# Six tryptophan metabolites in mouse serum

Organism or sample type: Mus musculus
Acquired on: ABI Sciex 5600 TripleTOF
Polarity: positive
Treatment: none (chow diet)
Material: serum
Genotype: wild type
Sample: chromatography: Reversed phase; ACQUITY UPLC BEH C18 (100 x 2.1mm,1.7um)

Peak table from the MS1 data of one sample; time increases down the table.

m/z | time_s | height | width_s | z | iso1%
110.0077 | 52 | 5.4e3 | 10 | - | -
130.0854 | 55 | 1.5e3 | 13 | - | -
226.9505 | 57 | 2.6e4 | 8 | - | -
169.9850 | 62 | 1.4e3 | 8 | - | -
203.0520 | 65 | 1.1e5 | 10 | - | -
383.1158 | 65 | 5.8e4 | 8 | 1 | 14
261.0111 | 65 | 2.4e3 | 8 | - | -
140.0675 | 65 | 1.6e3 | 18 | - | -
318.9689 | 65 | 1.4e3 | 8 | - | -
132.0761 | 67 | 2.0e4 | 8 | - | -
365.1049 | 67 | 3.8e3 | 8 | - | -
116.0700 | 70 | 6.3e3 | 10 | - | -
70.0644 | 70 | 1.8e3 | 8 | - | -
138.0533 | 70 | 1.4e3 | 10 | - | -
429.0918 | 70 | 1.3e3 | 8 | - | -
175.1079 | 73 | 1.7e3 | 10 | - | -
689.2071 | 78 | 9.0e3 | 10 | - | -
305.1440 | 78 | 1.6e3 | 13 | - | -
160.1320 | 80 | 3.2e4 | 8 | - | -
112.0496 | 80 | 2.1e3 | 8 | - | -
118.0855 | 86 | 3.6e4 | 8 | 1 | 5
79.0204 | 86 | 2.6e4 | 8 | - | -
217.0676 | 86 | 2.3e4 | 8 | - | -
63.9973 | 86 | 8.4e3 | 8 | - | -
150.0575 | 88 | 2.2e4 | 8 | - | -
215.0152 | 88 | 1.2e4 | 18 | - | -
278.5717 | 88 | 6.3e3 | 13 | - | -
130.0851 | 88 | 3.7e3 | 10 | - | -
556.1353 | 88 | 3.2e3 | 16 | - | -
438.9778 | 88 | 2.1e3 | 10 | - | -
455.0874 | 88 | 1.4e3 | 18 | - | -
123.0544 | 91 | 3.9e3 | 16 | - | -
233.9810 | 93 | 1.6e3 | 13 | - | -
635.1382 | 96 | 2.8e3 | 10 | 1 | 34
404.1738 | 96 | 2.1e3 | 16 | - | -
307.0823 | 99 | 3.2e4 | 13 | 2 | 35
613.1557 | 99 | 1.2e4 | 10 | 1 | 27
130.0492 | 99 | 7.7e3 | 10 | 1 | 7
484.1145 | 99 | 1.9e3 | 13 | 1 | 26
152.0304 | 99 | 1.7e3 | 8 | - | -
182.0804 | 106 | 2.1e4 | 21 | 1 | 10
165.0537 | 106 | 9.1e3 | 21 | 1 | 12
136.0749 | 106 | 7.3e3 | 21 | - | -
123.0431 | 106 | 2.3e3 | 18 | - | -
204.0618 | 106 | 1.4e3 | 21 | - | -
267.0577 | 117 | 3.0e3 | 21 | 1 | 14
147.0432 | 117 | 1.4e3 | 23 | - | -
307.0822 | 119 | 7.8e4 | 10 | 2 | 46
613.1557 | 119 | 4.7e4 | 8 | 1 | 29
333.0848 | 119 | 1.7e4 | 16 | 1 | 17
635.1369 | 119 | 5.2e3 | 8 | 1 | 27
344.1327 | 119 | 4.9e3 | 8 | - | -
484.1138 | 119 | 4.8e3 | 10 | 1 | 21
388.1087 | 119 | 3.0e3 | 13 | - | -
229.1531 | 119 | 2.8e3 | 10 | 1 | 11
101.0227 | 119 | 2.3e3 | 10 | - | -
667.0723 | 119 | 1.8e3 | 8 | - | -
355.0685 | 119 | 1.7e3 | 13 | 1 | 14
298.5688 | 119 | 1.7e3 | 10 | - | -
666.0670 | 119 | 1.5e3 | 10 | - | -
275.5669 | 119 | 1.4e3 | 8 | - | -
386.1119 | 127 | 3.1e3 | 13 | - | -
262.0131 | 127 | 1.5e3 | 8 | - | -
132.1015 | 132 | 4.8e4 | 13 | 1 | 8
160.0756 | 132 | 4.1e4 | 8 | - | -
86.0960 | 132 | 1.6e4 | 13 | 1 | 8
294.1547 | 140 | 7.0e3 | 13 | 1 | 16
276.1438 | 140 | 3.6e3 | 13 | 1 | 16
262.1640 | 145 | 2.9e3 | 10 | - | -
173.0780 | 148 | 1.4e3 | 8 | - | -
243.0833 | 150 | 1.7e3 | 8 | - | -
160.0752 | 150 | 1.5e3 | 10 | - | -
245.1494 | 156 | 1.4e3 | 10 | 1 | 18
311.1230 | 171 | 8.2e3 | 16 | - | -
166.0853 | 174 | 6.9e4 | 10 | 1 | 14
120.0798 | 174 | 6.8e4 | 10 | - | -
149.0590 | 174 | 2.2e3 | 16 | - | -
334.1323 | 192 | 3.7e3 | 8 | - | -
225.0727 | 192 | 3.2e3 | 8 | - | -
213.0732 | 200 | 3.3e3 | 10 | - | -
217.1040 | 200 | 2.3e3 | 8 | - | -
232.1540 | 207 | 3.2e4 | 8 | 1 | 13
367.1491 | 212 | 2.7e3 | 10 | - | -
205.0966 | 215 | 8.1e4 | 8 | 1 | 14
159.0909 | 215 | 4.8e3 | 8 | - | -
146.0595 | 215 | 4.5e3 | 8 | - | -
144.0805 | 215 | 2.9e3 | 8 | - | -
118.0643 | 215 | 2.6e3 | 8 | - | -
188.0698 | 218 | 1.1e5 | 8 | 1 | 20
227.0783 | 218 | 4.2e3 | 10 | 1 | 12
261.1302 | 238 | 3.4e3 | 13 | - | -
239.0881 | 238 | 1.6e3 | 8 | 1 | 9
195.0807 | 246 | 6.1e3 | 10 | - | -
228.0917 | 249 | 2.9e3 | 10 | - | -
169.0855 | 251 | 7.8e3 | 8 | - | -
151.0748 | 251 | 4.9e3 | 8 | - | -
123.0798 | 251 | 4.1e3 | 8 | 1 | 10
187.0957 | 251 | 2.6e3 | 16 | - | -
195.0627 | 254 | 5.9e3 | 8 | - | -
137.0593 | 254 | 1.4e3 | 13 | - | -
173.0801 | 259 | 2.6e3 | 10 | - | -
213.0729 | 269 | 2.8e3 | 8 | - | -
316.2120 | 285 | 1.9e4 | 8 | - | -
202.0472 | 285 | 4.3e3 | 8 | 1 | 10
246.1696 | 285 | 3.1e3 | 10 | - | -
180.0651 | 285 | 2.4e3 | 8 | - | -
253.1042 | 288 | 1.6e3 | 10 | - | -
211.0934 | 293 | 3.0e3 | 10 | - | -
144.1014 | 293 | 1.3e3 | 16 | - | -
349.1823 | 303 | 1.5e3 | 8 | - | -
209.0777 | 306 | 2.3e3 | 10 | - | -
245.1352 | 306 | 1.4e3 | 10 | - | -
241.1037 | 308 | 1.7e3 | 10 | - | -
227.0887 | 316 | 1.4e4 | 8 | 1 | 13
187.0960 | 316 | 7.5e3 | 8 | - | -
319.1712 | 319 | 2.2e3 | 10 | - | -
241.1040 | 321 | 2.7e3 | 10 | - | -
227.0887 | 326 | 9.2e3 | 10 | - | -
187.0959 | 326 | 4.5e3 | 13 | - | -
209.0781 | 332 | 4.3e4 | 8 | 1 | 10
123.0798 | 332 | 5.2e3 | 8 | - | -
169.0854 | 332 | 3.6e3 | 8 | - | -
141.0905 | 332 | 3.6e3 | 8 | - | -
151.0747 | 332 | 2.9e3 | 8 | - | -
497.1309 | 332 | 2.4e3 | 8 | - | -
258.0177 | 332 | 1.8e3 | 8 | - | -
95.0850 | 332 | 1.6e3 | 8 | - | -
563.2318 | 332 | 1.5e3 | 8 | - | -
231.1220 | 334 | 3.2e3 | 10 | - | -
289.1614 | 339 | 2.5e3 | 13 | 1 | 15
285.1299 | 342 | 1.6e4 | 8 | 1 | 15
227.1271 | 342 | 6.0e3 | 8 | - | -
245.1372 | 342 | 3.3e3 | 10 | - | -
316.0603 | 342 | 1.5e3 | 23 | - | -
821.3653 | 350 | 3.3e5 | 8 | - | -
820.8633 | 350 | 1.4e5 | 8 | - | -
822.8681 | 350 | 8.0e3 | 8 | - | -
424.4146 | 350 | 5.3e3 | 8 | - | -
283.1138 | 350 | 1.4e3 | 13 | - | -
285.1297 | 352 | 1.2e4 | 8 | - | -
253.1033 | 358 | 1.6e3 | 16 | - | -
333.1873 | 368 | 2.0e3 | 10 | 1 | 20
255.1197 | 370 | 2.3e3 | 8 | - | -
241.1040 | 381 | 1.7e4 | 8 | 1 | 11
201.1115 | 381 | 1.0e4 | 8 | 1 | 13
610.3558 | 381 | 1.4e3 | 16 | 1 | 40
188.0695 | 381 | 1.4e3 | 10 | - | -
255.1197 | 389 | 2.6e3 | 8 | - | -
197.1164 | 389 | 2.1e3 | 8 | - | -
377.2130 | 391 | 1.8e3 | 13 | 1 | 19
241.1041 | 402 | 4.7e4 | 8 | 1 | 12
201.1114 | 402 | 6.4e3 | 8 | - | -
219.1223 | 402 | 3.3e3 | 10 | - | -
313.0605 | 402 | 3.0e3 | 8 | - | -
223.0938 | 412 | 3.2e3 | 8 | - | -
421.2391 | 414 | 1.6e3 | 13 | 1 | 20
109.1005 | 420 | 2.0e3 | 13 | - | -
441.1144 | 427 | 2.0e3 | 8 | 1 | 21
423.7020 | 438 | 1.7e3 | 8 | - | -
211.0935 | 443 | 7.6e4 | 10 | - | -
171.1009 | 443 | 7.1e4 | 10 | 1 | 11
125.0953 | 443 | 4.3e4 | 10 | - | -
153.0901 | 443 | 7.2e3 | 10 | - | -
283.0490 | 443 | 4.2e3 | 13 | - | -
422.1824 | 443 | 4.2e3 | 8 | - | -
284.0559 | 443 | 2.3e3 | 13 | - | -
921.0380 | 446 | 1.5e3 | 13 | 1 | 35
313.1611 | 451 | 1.2e4 | 13 | - | -
311.1462 | 451 | 4.7e3 | 10 | - | -
195.0984 | 451 | 4.1e3 | 18 | - | -
255.1197 | 456 | 6.9e4 | 16 | 1 | 13
215.1273 | 456 | 2.9e4 | 16 | - | -
233.1376 | 456 | 1.3e4 | 10 | 1 | 11
509.2313 | 456 | 9.2e3 | 10 | - | -
518.1792 | 456 | 7.4e3 | 10 | 1 | 44
185.1142 | 456 | 3.4e3 | 10 | - | -
327.0754 | 456 | 3.3e3 | 10 | - | -
277.1019 | 456 | 2.1e3 | 13 | - | -
278.1958 | 456 | 1.6e3 | 10 | - | -
435.2554 | 459 | 1.5e3 | 13 | 1 | 21
313.1616 | 464 | 1.7e4 | 10 | - | -
273.1691 | 464 | 9.4e3 | 16 | - | -
344.0907 | 464 | 1.6e3 | 13 | - | -
195.0984 | 469 | 2.9e3 | 10 | - | -
977.4872 | 471 | 1.8e4 | 8 | - | -
977.2361 | 471 | 1.6e4 | 8 | 2 | 82
976.9864 | 471 | 9.0e3 | 8 | 1 | 83
982.9841 | 471 | 7.5e3 | 8 | - | -
982.7305 | 471 | 7.2e3 | 8 | 2 | 74
983.4842 | 471 | 3.3e3 | 8 | - | -
792.9735 | 471 | 1.5e3 | 16 | - | -
54.0084 | 484 | 7.3e3 | 383 | - | -
267.1194 | 492 | 2.7e3 | 13 | - | -
237.1091 | 495 | 3.6e3 | 13 | - | -
614.8337 | 500 | 2.0e3 | 10 | - | -
185.1161 | 518 | 6.3e3 | 8 | - | -
225.1093 | 518 | 3.7e3 | 8 | - | -
139.1113 | 518 | 2.9e3 | 8 | - | -
341.0910 | 518 | 2.1e3 | 13 | - | -
229.1427 | 521 | 2.7e5 | 10 | 1 | 15
269.1352 | 521 | 2.5e5 | 10 | 1 | 16
537.2613 | 521 | 3.2e4 | 16 | 1 | 31
546.2092 | 521 | 3.1e4 | 16 | 1 | 37
247.1532 | 521 | 3.0e4 | 13 | 1 | 12
171.1007 | 521 | 1.2e4 | 10 | - | -
531.2447 | 521 | 1.1e4 | 13 | 1 | 24
515.2771 | 521 | 1.1e4 | 16 | 1 | 37
502.1832 | 521 | 9.3e3 | 8 | - | -
549.2162 | 521 | 6.7e3 | 16 | 1 | 31
125.0953 | 521 | 4.6e3 | 21 | - | -
559.2423 | 521 | 4.2e3 | 16 | 1 | 33
291.1170 | 521 | 3.9e3 | 18 | 1 | 19
544.2136 | 521 | 3.6e3 | 16 | - | -
292.2100 | 521 | 2.9e3 | 13 | - | -
301.0699 | 521 | 2.5e3 | 18 | - | -
228.4241 | 521 | 1.8e3 | 13 | - | -
836.3185 | 521 | 1.7e3 | 13 | - | -
318.6529 | 521 | 1.6e3 | 13 | - | -
211.1332 | 521 | 1.5e3 | 13 | - | -
285.1057 | 523 | 1.7e3 | 21 | - | -
568.1922 | 528 | 1.3e3 | 13 | - | -
300.0646 | 531 | 5.3e3 | 18 | - | -
355.1349 | 541 | 2.4e3 | 16 | - | -
516.2956 | 554 | 1.7e3 | 13 | 1 | 27
480.2761 | 567 | 2.8e3 | 16 | 1 | 31
853.9656 | 567 | 2.5e3 | 13 | - | -
854.0915 | 567 | 2.2e3 | 10 | - | -
854.2145 | 567 | 2.2e3 | 10 | - | -
759.1922 | 567 | 2.0e3 | 10 | - | -
853.8421 | 567 | 1.9e3 | 13 | 2 | 71
759.3053 | 567 | 1.8e3 | 13 | - | -
975.8170 | 567 | 1.7e3 | 10 | - | -
759.0825 | 567 | 1.5e3 | 10 | 3 | 93
976.1025 | 567 | 1.5e3 | 10 | - | -
975.6732 | 567 | 1.4e3 | 10 | - | -
975.9603 | 567 | 1.3e3 | 10 | - | -
283.1506 | 580 | 9.6e4 | 8 | 1 | 14
243.1581 | 580 | 2.7e4 | 8 | 1 | 12
261.1688 | 580 | 2.3e4 | 8 | 1 | 12
369.1504 | 580 | 6.5e3 | 10 | - | -
157.0845 | 580 | 2.8e3 | 8 | - | -
306.2258 | 580 | 2.6e3 | 13 | - | -
314.0791 | 580 | 2.5e3 | 8 | - | -
347.1680 | 580 | 2.1e3 | 16 | - | -
355.1057 | 580 | 1.7e3 | 8 | - | -
305.1317 | 580 | 1.6e3 | 8 | - | -
327.1768 | 588 | 1.0e4 | 16 | - | -
287.1844 | 591 | 3.6e3 | 16 | - | -
199.1322 | 593 | 1.7e4 | 8 | - | -
239.1250 | 593 | 1.3e4 | 8 | - | -
311.0804 | 593 | 5.4e3 | 8 | 1 | 26
153.1266 | 593 | 4.3e3 | 8 | - | -
225.1087 | 601 | 3.0e3 | 8 | - | -
213.1086 | 604 | 6.8e3 | 10 | 1 | 11
211.1319 | 611 | 1.3e3 | 10 | - | -
233.1138 | 611 | 1.3e3 | 10 | - | -
972.1402 | 614 | 2.0e3 | 10 | - | -
972.4752 | 614 | 1.4e3 | 8 | - | -
972.0272 | 614 | 1.4e3 | 10 | 3 | 134
930.3648 | 617 | 1.1e4 | 10 | - | -
930.2665 | 617 | 1.1e4 | 10 | - | -
930.4677 | 617 | 9.7e3 | 16 | - | -
930.1649 | 617 | 8.7e3 | 10 | 2 | 56
845.7874 | 617 | 7.4e3 | 10 | - | -
845.8796 | 617 | 7.1e3 | 10 | - | -
930.0647 | 617 | 6.7e3 | 10 | 2 | 140
845.6963 | 617 | 6.4e3 | 10 | - | -
845.9688 | 617 | 5.1e3 | 8 | - | -
845.6040 | 617 | 5.0e3 | 10 | - | -
929.9645 | 617 | 4.9e3 | 10 | - | -
846.0630 | 617 | 4.1e3 | 8 | - | -
930.7685 | 617 | 3.1e3 | 10 | - | -
846.1517 | 617 | 3.1e3 | 10 | - | -
929.8646 | 617 | 2.2e3 | 8 | 1 | 83
846.2428 | 617 | 2.1e3 | 10 | - | -
932.4634 | 617 | 1.7e3 | 10 | - | -
775.4701 | 617 | 1.6e3 | 10 | - | -
295.1509 | 622 | 2.6e3 | 13 | - | -
970.3584 | 632 | 1.8e4 | 10 | 1 | 9
970.4704 | 632 | 1.5e4 | 10 | - | -
970.6918 | 632 | 1.3e4 | 10 | - | -
970.2481 | 632 | 1.3e4 | 8 | 3 | 98
970.8034 | 632 | 1.1e4 | 10 | - | -
970.1372 | 632 | 5.3e3 | 10 | - | -
971.0258 | 632 | 4.8e3 | 16 | - | -
873.5258 | 632 | 3.7e3 | 8 | - | -
873.4256 | 632 | 3.4e3 | 10 | - | -
972.8020 | 632 | 3.1e3 | 13 | 1 | 21
873.6261 | 632 | 3.0e3 | 10 | - | -
956.3532 | 632 | 2.6e3 | 13 | - | -
873.3246 | 632 | 2.2e3 | 10 | 2 | 87
972.6902 | 632 | 2.1e3 | 10 | 3 | 127
973.1345 | 632 | 1.9e3 | 13 | - | -
969.9140 | 632 | 1.9e3 | 10 | - | -
970.0249 | 632 | 1.7e3 | 13 | - | -
972.5816 | 632 | 1.6e3 | 16 | 3 | 194
873.2233 | 632 | 1.5e3 | 10 | 2 | 149
976.2432 | 632 | 1.4e3 | 10 | 3 | 107
948.3518 | 635 | 6.9e3 | 8 | - | -
383.1664 | 635 | 4.4e3 | 26 | - | -
968.3581 | 637 | 6.5e3 | 16 | 3 | 167
968.4703 | 640 | 1.4e4 | 13 | 1 | 4
968.5823 | 640 | 1.2e4 | 13 | - | -
968.8038 | 640 | 8.4e3 | 13 | - | -
968.9156 | 640 | 6.6e3 | 13 | - | -
871.8254 | 640 | 4.1e3 | 16 | - | -
871.6247 | 640 | 3.5e3 | 21 | - | -
971.1367 | 640 | 3.5e3 | 18 | - | -
968.1384 | 640 | 3.3e3 | 10 | 1 | 86
971.2490 | 640 | 2.3e3 | 18 | - | -
968.2520 | 642 | 1.7e3 | 16 | - | -
297.1666 | 645 | 2.2e5 | 8 | - | -
299.1731 | 645 | 4.8e3 | 8 | - | -
328.0965 | 645 | 3.7e3 | 10 | 1 | 31
320.2430 | 645 | 3.2e3 | 13 | - | -
239.1635 | 645 | 2.3e3 | 10 | - | -
982.1390 | 655 | 9.4e3 | 8 | - | -
982.0272 | 655 | 8.2e3 | 8 | - | -
982.2487 | 655 | 8.1e3 | 8 | - | -
982.4724 | 655 | 4.7e3 | 8 | - | -
982.5832 | 655 | 2.9e3 | 8 | - | -
441.2080 | 661 | 2.7e3 | 8 | - | -
213.1479 | 661 | 2.5e3 | 10 | - | -
516.2985 | 663 | 1.3e3 | 18 | 1 | 33
498.2873 | 663 | 1.3e3 | 13 | - | -
373.2733 | 666 | 4.8e4 | 8 | 1 | 40
355.2627 | 666 | 2.4e4 | 8 | 1 | 26
431.2764 | 666 | 8.0e3 | 8 | 1 | 27
391.2836 | 666 | 5.9e3 | 8 | 1 | 25
397.1823 | 668 | 8.7e3 | 23 | 1 | 19
467.1516 | 673 | 1.8e3 | 10 | - | -
239.1247 | 679 | 2.2e3 | 10 | - | -
389.2678 | 689 | 7.0e3 | 10 | - | -
429.2595 | 689 | 3.7e3 | 8 | 1 | 32
343.2627 | 689 | 2.2e3 | 8 | - | -
391.2834 | 692 | 4.4e4 | 10 | - | -
373.2732 | 692 | 3.0e4 | 10 | 1 | 32
431.2758 | 692 | 2.2e4 | 13 | 1 | 26
392.2863 | 692 | 2.0e4 | 10 | - | -
355.2617 | 692 | 9.0e3 | 10 | - | -
397.1826 | 694 | 1.3e4 | 8 | - | -
257.1744 | 694 | 2.2e3 | 13 | - | -
455.3137 | 694 | 1.3e3 | 16 | - | -
339.1774 | 697 | 2.1e3 | 10 | - | -
250.1775 | 702 | 4.7e3 | 10 | - | -
228.1954 | 702 | 2.8e3 | 10 | 1 | 15
411.1983 | 705 | 9.9e3 | 10 | 1 | 20
389.2165 | 705 | 3.2e3 | 10 | - | -
311.1827 | 707 | 3.7e4 | 8 | - | -
271.1902 | 707 | 1.1e4 | 8 | - | -
289.2006 | 707 | 8.1e3 | 8 | - | -
407.2788 | 707 | 2.8e3 | 13 | 1 | 31
229.1426 | 707 | 1.5e3 | 13 | - | -
389.2669 | 707 | 1.3e3 | 8 | - | -
411.1975 | 720 | 7.1e4 | 8 | 1 | 22
389.2165 | 720 | 4.1e4 | 8 | - | -
257.1743 | 720 | 5.1e3 | 8 | - | -
371.2061 | 720 | 4.5e3 | 8 | - | -
406.2423 | 720 | 2.4e3 | 8 | - | -
483.2544 | 720 | 1.6e3 | 18 | - | -
227.1636 | 720 | 1.5e3 | 8 | - | -
274.2736 | 725 | 1.9e4 | 8 | - | -
389.2680 | 725 | 1.6e4 | 13 | 1 | 23
407.2783 | 725 | 1.3e4 | 16 | - | -
429.2597 | 725 | 3.1e3 | 13 | - | -
371.2575 | 725 | 2.0e3 | 10 | - | -
512.3317 | 728 | 2.4e3 | 10 | 1 | 30
534.3148 | 728 | 1.6e3 | 10 | - | -
457.3307 | 730 | 2.3e3 | 10 | 1 | 23
309.1306 | 733 | 4.4e3 | 16 | - | -
425.2132 | 738 | 1.1e5 | 8 | 1 | 20
403.2317 | 738 | 7.7e4 | 8 | 1 | 24
385.2214 | 738 | 1.2e4 | 10 | - | -
420.2582 | 738 | 5.4e3 | 8 | - | -
257.1742 | 738 | 4.7e3 | 8 | - | -
459.1506 | 738 | 3.1e3 | 16 | - | -
397.1814 | 738 | 2.9e3 | 10 | - | -
448.2886 | 738 | 2.5e3 | 10 | 1 | 29
447.1949 | 738 | 2.4e3 | 13 | - | -
373.2726 | 741 | 6.1e4 | 10 | 1 | 24
355.2621 | 741 | 4.5e4 | 10 | - | -
431.2755 | 741 | 1.6e4 | 10 | - | -
391.2829 | 741 | 6.4e3 | 10 | - | -
325.1980 | 746 | 3.9e4 | 8 | 1 | 18
357.2779 | 746 | 1.9e4 | 8 | 1 | 24
285.2051 | 746 | 1.7e4 | 8 | - | -
303.2159 | 746 | 9.0e3 | 8 | - | -
536.3327 | 749 | 2.9e3 | 13 | 1 | 35
409.1608 | 749 | 1.7e3 | 13 | - | -
469.3287 | 749 | 1.4e3 | 10 | - | -
439.2291 | 756 | 9.9e4 | 8 | 1 | 20
417.2472 | 756 | 5.6e4 | 8 | 1 | 23
616.1733 | 756 | 2.2e3 | 8 | - | -
229.1426 | 756 | 1.9e3 | 8 | - | -
257.1740 | 756 | 1.4e3 | 13 | - | -
367.2073 | 762 | 8.5e3 | 8 | - | -
455.3136 | 762 | 1.9e3 | 13 | 1 | 31
441.3336 | 762 | 1.5e3 | 10 | - | -
584.3320 | 764 | 1.4e4 | 10 | 1 | 32
370.2938 | 764 | 1.0e4 | 10 | - | -
